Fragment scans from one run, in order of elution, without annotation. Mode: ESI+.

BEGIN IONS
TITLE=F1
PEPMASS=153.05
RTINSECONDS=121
55.935 3
79.018 4
93.034 4
95.013 4
110.036 34
111.045 7
111.968 3
125.024 3
125.060 100
126.063 4
128.951 4
139.039 16
143.034 5
END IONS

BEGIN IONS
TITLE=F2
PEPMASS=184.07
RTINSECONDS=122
110.036 5
125.060 46
139.039 3
141.055 7
153.055 100
154.062 36
169.049 44
170.057 6
END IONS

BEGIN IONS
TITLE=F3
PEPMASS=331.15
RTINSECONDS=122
111.044 3
137.060 9
151.075 9
157.011 8
189.091 3
227.107 6
253.086 3
253.123 4
255.102 4
271.022 16
299.019 100
300.022 8
316.021 52
317.024 5
END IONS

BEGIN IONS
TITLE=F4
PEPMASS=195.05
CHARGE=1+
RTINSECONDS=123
55.935 15
61.011 22
63.909 11
71.930 8
72.938 10
79.022 16
90.948 33
105.917 16
118.925 44
133.028 32
134.032 100
135.034 11
136.935 27
138.063 18
145.028 16
150.063 13
151.959 15
166.058 21
166.995 9
177.054 17
179.029 47
185.006 10
END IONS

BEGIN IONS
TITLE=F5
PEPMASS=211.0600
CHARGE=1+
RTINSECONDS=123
63.907 10
95.049 3
107.049 5
109.029 6
122.036 3
135.044 9
137.060 3
150.031 5
151.039 56
163.039 5
165.055 76
166.058 5
179.034 4
183.065 100
184.069 6
193.049 17
196.037 6
211.060 19
END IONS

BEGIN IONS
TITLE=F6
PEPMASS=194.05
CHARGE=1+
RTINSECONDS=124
133.028 100
134.032 14
137.060 18
149.060 12
165.055 20
166.058 4
178.026 41
179.029 8
194.053 93
END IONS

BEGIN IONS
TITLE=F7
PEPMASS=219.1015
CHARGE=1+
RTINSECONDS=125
129.070 12
131.049 4
131.085 26
134.957 5
141.070 14
150.951 4
157.065 18
158.073 6
159.080 27
161.096 5
163.075 3
169.065 12
170.073 6
174.067 43
175.075 13
186.068 12
189.091 100
190.095 7
191.106 6
192.962 5
201.091 38
219.101 40
END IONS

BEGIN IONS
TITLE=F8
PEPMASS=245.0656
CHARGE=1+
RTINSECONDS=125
64.971 11
97.029 4
115.040 6
125.023 26
139.038 3
143.034 100
144.037 4
151.039 10
153.018 35
157.049 14
167.033 17
167.954 9
171.029 12
185.045 32
185.965 8
195.029 56
212.067 3
213.040 8
227.055 63
END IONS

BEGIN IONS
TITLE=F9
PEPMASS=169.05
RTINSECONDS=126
81.034 7
109.029 29
126.031 17
141.055 100
142.058 3
154.026 4
169.049 38
END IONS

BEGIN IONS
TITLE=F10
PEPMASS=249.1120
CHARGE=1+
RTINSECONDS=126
129.070 20
131.085 29
133.065 5
141.070 7
143.086 9
145.065 8
157.065 15
159.080 65
161.096 19
169.076 6
170.072 7
171.080 17
173.060 7
187.075 50
189.091 28
199.075 9
203.070 5
204.078 29
216.078 11
231.102 21
231.137 7
249.112 100
END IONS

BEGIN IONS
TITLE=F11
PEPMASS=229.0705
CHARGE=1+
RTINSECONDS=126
85.029 14
109.029 3
114.092 7
115.039 44
123.008 9
123.044 5
127.039 100
128.043 3
137.023 7
141.018 7
141.055 16
143.034 26
151.039 25
155.034 20
165.054 4
169.049 88
170.053 6
179.034 25
183.065 28
197.044 30
211.060 13
END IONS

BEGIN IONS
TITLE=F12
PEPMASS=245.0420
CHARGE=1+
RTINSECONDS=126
115.039 6
125.023 26
125.096 6
143.034 100
151.039 8
153.018 41
157.050 15
167.034 13
171.029 11
185.045 32
185.964 7
195.029 55
213.039 8
227.055 62
END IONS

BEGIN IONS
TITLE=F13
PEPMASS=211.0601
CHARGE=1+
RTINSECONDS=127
107.050 5
109.029 8
123.044 3
135.044 9
141.055 5
150.031 5
151.039 52
163.039 6
165.055 63
166.058 4
169.049 8
178.026 4
183.065 100
184.068 5
193.049 15
196.037 7
211.060 20
END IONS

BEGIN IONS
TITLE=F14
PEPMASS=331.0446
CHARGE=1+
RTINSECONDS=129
271.023 15
299.018 100
300.022 9
316.021 50
317.024 4
331.044 53
END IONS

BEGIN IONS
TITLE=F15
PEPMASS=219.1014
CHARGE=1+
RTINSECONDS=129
129.070 17
131.086 30
132.089 6
141.070 20
157.065 20
158.072 9
159.080 30
160.084 7
169.065 15
170.071 7
171.080 4
174.067 54
175.074 19
186.067 13
187.072 4
189.091 100
190.094 27
191.108 5
201.091 40
202.094 12
203.107 4
219.102 40
END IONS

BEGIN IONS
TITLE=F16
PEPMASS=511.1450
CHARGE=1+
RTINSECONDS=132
69.034 3
81.034 7
97.028 6
109.029 7
127.039 10
153.018 100
154.022 3
171.029 9
179.070 17
197.081 63
198.084 5
209.080 5
221.081 5
235.097 4
263.091 3
287.091 5
297.061 4
END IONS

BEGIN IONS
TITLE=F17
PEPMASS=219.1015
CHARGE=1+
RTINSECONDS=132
129.070 12
131.085 29
134.956 3
137.060 3
141.070 18
150.951 4
157.065 21
158.073 6
159.080 31
161.096 3
169.064 13
170.072 6
174.067 50
175.075 13
186.067 14
189.091 100
190.094 7
191.107 6
192.962 3
201.091 37
202.094 3
219.102 43
END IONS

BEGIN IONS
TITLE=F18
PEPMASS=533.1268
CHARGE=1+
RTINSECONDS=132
153.018 6
218.055 4
219.063 100
220.066 6
295.042 4
337.053 19
491.114 5
533.127 39
END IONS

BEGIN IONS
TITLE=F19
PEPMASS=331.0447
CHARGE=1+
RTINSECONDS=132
114.092 4
271.024 14
299.018 100
300.023 9
316.021 54
317.025 4
331.045 54
END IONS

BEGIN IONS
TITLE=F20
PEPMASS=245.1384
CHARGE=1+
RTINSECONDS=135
55.055 26
57.034 22
63.902 5
63.906 5
67.055 14
69.034 7
69.071 4
79.055 8
81.070 8
83.050 4
83.086 30
93.070 6
97.102 100
98.105 4
107.086 21
125.096 85
126.100 3
135.081 6
153.091 4
171.102 8
189.112 19
245.138 7
END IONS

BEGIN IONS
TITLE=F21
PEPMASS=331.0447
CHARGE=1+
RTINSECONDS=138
271.023 15
299.019 100
300.023 9
316.021 50
317.025 3
331.045 58
END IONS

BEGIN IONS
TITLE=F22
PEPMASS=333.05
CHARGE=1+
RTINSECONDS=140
272.027 16
273.029 4
299.019 9
300.022 100
301.025 30
316.021 3
317.025 52
318.027 16
333.050 17
END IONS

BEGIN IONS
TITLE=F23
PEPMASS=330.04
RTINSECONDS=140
271.024 15
299.019 100
315.013 7
316.021 51
330.037 5
END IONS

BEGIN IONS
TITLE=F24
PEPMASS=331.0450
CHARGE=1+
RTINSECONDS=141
63.905 4
271.024 15
299.019 100
300.023 9
316.022 53
331.045 55
END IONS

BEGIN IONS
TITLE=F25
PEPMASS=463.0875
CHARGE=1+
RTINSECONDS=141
299.019 35
300.023 3
316.022 11
331.045 100
332.048 10
END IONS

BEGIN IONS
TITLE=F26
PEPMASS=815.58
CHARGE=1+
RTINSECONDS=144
64.072 6
64.076 4
220.130 1
815.582 100
END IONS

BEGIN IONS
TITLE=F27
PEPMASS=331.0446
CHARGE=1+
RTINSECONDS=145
271.024 14
299.019 100
300.023 8
316.021 50
317.025 4
331.045 53
END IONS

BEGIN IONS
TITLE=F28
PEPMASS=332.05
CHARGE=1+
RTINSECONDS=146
271.023 18
272.026 5
299.018 100
300.022 35
301.025 3
316.021 51
317.024 17
332.048 19
END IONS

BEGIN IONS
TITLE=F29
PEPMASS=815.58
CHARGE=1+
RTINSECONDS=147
83.940 1
97.096 1
132.067 1
160.059 1
248.079 1
325.348 1
815.581 100
END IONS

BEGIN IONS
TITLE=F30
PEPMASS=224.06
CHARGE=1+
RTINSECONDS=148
162.031 23
163.039 11
179.034 4
190.026 100
191.029 23
208.036 86
209.040 20
224.063 58
END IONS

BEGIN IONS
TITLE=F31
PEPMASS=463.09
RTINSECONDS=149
63.926 3
114.092 9
299.018 31
300.021 3
316.021 9
331.045 100
332.048 10
END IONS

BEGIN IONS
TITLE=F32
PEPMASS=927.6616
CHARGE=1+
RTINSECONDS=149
927.661 100
END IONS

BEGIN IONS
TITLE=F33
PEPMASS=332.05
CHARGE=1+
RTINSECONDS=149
271.024 19
272.027 5
299.019 100
300.022 36
301.026 3
316.021 53
317.025 17
332.048 19
END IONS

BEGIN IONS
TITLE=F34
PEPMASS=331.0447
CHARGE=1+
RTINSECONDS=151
271.024 14
299.018 100
300.023 9
316.021 51
317.024 4
331.045 55
END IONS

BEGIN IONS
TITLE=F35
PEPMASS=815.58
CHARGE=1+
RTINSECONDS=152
211.783 1
782.077 1
815.580 100
END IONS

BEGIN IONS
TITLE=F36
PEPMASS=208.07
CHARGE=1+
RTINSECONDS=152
121.065 4
136.052 10
148.052 13
151.075 74
152.079 12
163.039 9
163.075 6
179.070 54
180.074 11
191.034 13
192.041 32
193.045 6
203.938 2
208.068 100
END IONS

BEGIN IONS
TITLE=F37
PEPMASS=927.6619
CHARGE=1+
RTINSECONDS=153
927.662 100
END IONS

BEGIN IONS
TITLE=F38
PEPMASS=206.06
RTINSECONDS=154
121.065 3
135.044 4
136.052 15
148.052 17
151.075 100
163.039 20
163.075 10
178.062 20
179.070 94
191.034 40
192.042 48
206.057 15
END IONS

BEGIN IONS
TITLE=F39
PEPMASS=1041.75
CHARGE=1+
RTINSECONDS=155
1040.746 87
1041.748 100
END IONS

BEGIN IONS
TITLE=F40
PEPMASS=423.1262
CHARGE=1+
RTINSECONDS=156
96.081 9
114.092 54
115.095 4
185.042 4
209.165 3
219.063 100
227.052 20
250.107 7
381.115 7
423.126 78
END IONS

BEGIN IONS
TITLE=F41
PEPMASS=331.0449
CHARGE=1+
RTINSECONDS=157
63.900 10
114.092 6
137.059 5
151.075 5
271.023 15
299.018 100
300.023 8
315.014 4
316.021 54
331.044 53
END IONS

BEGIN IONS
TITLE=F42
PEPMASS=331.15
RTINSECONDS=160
114.091 7
119.049 4
137.060 22
149.059 4
151.075 24
157.065 4
163.075 7
189.091 8
195.080 5
221.060 4
221.096 6
223.076 4
225.091 5
227.106 15
253.085 7
253.122 5
255.101 8
271.024 16
285.112 5
299.018 100
300.022 11
316.021 48
END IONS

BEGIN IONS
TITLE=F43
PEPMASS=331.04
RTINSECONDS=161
114.091 9
137.060 7
151.075 7
227.107 4
271.023 15
299.018 100
300.024 8
316.021 47
331.044 52
END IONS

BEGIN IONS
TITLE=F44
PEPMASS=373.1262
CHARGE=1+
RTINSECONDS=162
69.070 3
96.081 3
114.091 67
115.095 3
189.052 71
190.060 4
191.031 79
206.055 100
207.058 3
209.165 3
END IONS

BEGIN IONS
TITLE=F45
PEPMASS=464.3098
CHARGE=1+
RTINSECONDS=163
96.081 1
114.091 18
115.095 1
179.987 1
209.165 1
228.159 1
300.022 1
331.045 1
332.049 5
464.309 100
END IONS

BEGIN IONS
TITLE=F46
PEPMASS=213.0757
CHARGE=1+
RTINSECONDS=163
88.076 4
107.049 9
121.065 7
135.044 16
139.039 3
149.060 8
163.039 74
164.042 4
167.070 12
171.065 6
177.054 11
180.041 4
195.065 100
196.068 6
197.044 6
198.052 23
213.075 65
END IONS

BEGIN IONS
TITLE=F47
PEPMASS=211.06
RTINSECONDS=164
141.054 11
148.052 8
151.039 3
153.055 6
165.055 80
166.060 6
176.047 4
179.034 5
183.065 100
184.068 6
194.057 6
197.044 35
211.060 6
END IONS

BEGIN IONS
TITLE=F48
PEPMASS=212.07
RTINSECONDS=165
107.049 8
121.065 6
135.044 16
148.052 4
149.060 7
153.055 3
163.039 71
165.055 14
167.070 12
171.065 5
177.055 11
180.042 4
183.065 17
195.065 100
197.044 15
198.052 22
END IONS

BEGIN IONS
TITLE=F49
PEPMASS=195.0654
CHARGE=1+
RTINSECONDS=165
55.935 13
61.011 15
79.054 13
81.034 8
90.948 18
105.917 11
107.050 35
118.925 23
121.065 13
135.044 50
136.936 12
149.060 15
150.031 7
151.958 8
152.046 7
153.055 12
163.039 84
166.995 9
167.070 15
177.055 17
185.006 7
195.065 100
END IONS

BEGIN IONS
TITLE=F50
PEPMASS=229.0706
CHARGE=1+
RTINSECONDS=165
109.029 18
109.101 4
135.044 4
137.023 12
151.039 8
165.055 3
169.049 7
179.033 6
183.065 8
197.044 100
198.048 7
END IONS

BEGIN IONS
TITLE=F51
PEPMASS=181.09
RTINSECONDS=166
57.034 100
63.966 15
84.960 5
116.972 5
121.101 4
152.951 4
174.985 10
END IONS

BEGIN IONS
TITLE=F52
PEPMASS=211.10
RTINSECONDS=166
57.034 78
141.054 9
148.051 6
151.039 9
153.055 5
165.054 75
166.059 6
179.034 6
183.065 100
184.068 7
194.057 6
197.044 31
END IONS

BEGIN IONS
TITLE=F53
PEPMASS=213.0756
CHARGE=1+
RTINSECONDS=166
63.941 4
107.049 7
121.065 3
135.044 20
149.060 4
153.054 18
163.039 55
167.070 6
177.054 5
180.041 6
183.028 4
195.065 100
196.068 7
198.052 32
213.075 48
END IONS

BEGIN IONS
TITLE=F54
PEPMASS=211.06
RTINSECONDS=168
57.034 52
107.049 5
109.028 5
135.044 7
141.054 4
148.051 4
151.039 38
165.054 82
166.059 6
178.026 4
179.034 6
183.065 100
184.069 5
193.049 10
194.057 6
196.037 6
197.044 25
211.060 13
END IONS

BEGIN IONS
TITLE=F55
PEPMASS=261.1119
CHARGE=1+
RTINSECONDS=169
131.085 5
141.069 8
157.065 5
158.072 3
159.080 11
169.064 10
170.072 6
174.067 11
175.075 4
186.067 14
189.090 44
191.106 4
201.091 100
202.094 8
219.101 64
220.105 6
END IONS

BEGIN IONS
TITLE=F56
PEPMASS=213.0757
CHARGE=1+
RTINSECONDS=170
88.076 9
107.049 7
121.065 3
135.044 20
149.060 3
153.054 18
163.039 59
164.042 3
167.070 6
177.054 4
180.041 6
183.028 4
195.065 100
196.068 6
198.052 30
213.075 44
END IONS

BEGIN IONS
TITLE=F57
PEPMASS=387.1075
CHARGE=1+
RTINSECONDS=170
103.054 8
114.091 17
131.049 26
148.051 4
149.023 6
160.051 6
163.075 5
167.070 5
173.059 7
176.046 8
177.018 4
177.054 8
178.062 7
179.034 23
180.078 6
191.070 100
192.078 35
369.095 5
END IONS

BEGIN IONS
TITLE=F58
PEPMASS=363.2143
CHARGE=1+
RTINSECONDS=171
57.041 6
114.091 84
154.186 7
351.368 6
363.213 100
END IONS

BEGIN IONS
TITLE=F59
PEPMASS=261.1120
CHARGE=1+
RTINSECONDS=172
131.085 6
141.070 12
157.065 4
158.072 3
159.080 12
169.064 10
170.072 6
174.067 8
175.075 4
186.067 13
189.091 48
191.106 6
201.091 100
202.094 9
219.101 70
220.105 6
261.109 10
END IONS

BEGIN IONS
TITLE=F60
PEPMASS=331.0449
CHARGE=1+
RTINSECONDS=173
271.023 15
299.018 100
300.022 10
315.013 11
316.021 54
317.024 3
331.044 56
END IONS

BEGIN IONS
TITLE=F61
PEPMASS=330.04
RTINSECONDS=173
271.023 16
287.018 4
299.018 100
315.013 37
316.021 54
330.036 27
END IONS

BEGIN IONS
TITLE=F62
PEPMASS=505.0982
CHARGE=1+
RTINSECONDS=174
55.019 56
57.034 12
61.029 10
63.946 5
63.949 28
69.034 30
85.029 100
87.045 8
97.029 61
114.092 16
115.039 97
127.039 12
175.060 4
215.128 10
299.019 31
316.020 13
331.045 87
332.047 7
END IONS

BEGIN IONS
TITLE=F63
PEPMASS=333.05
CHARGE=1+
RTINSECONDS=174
271.024 3
272.027 17
273.029 4
299.018 10
300.022 100
301.024 32
316.021 4
317.024 54
318.026 17
333.050 18
END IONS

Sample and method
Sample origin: Euphorbiaceae
Mass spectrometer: Q-Exactive Plus
Study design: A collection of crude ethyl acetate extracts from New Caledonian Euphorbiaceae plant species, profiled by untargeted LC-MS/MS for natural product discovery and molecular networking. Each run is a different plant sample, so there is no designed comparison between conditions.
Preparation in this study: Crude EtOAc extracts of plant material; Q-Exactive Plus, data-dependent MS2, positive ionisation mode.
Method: Q-Exactive Plus, ddMS2, positive mode
Setting: New Caledonia
Material: plant crude extract
Extract: ethyl acetate
Data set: New Caledonian Euphorbiaceae part1
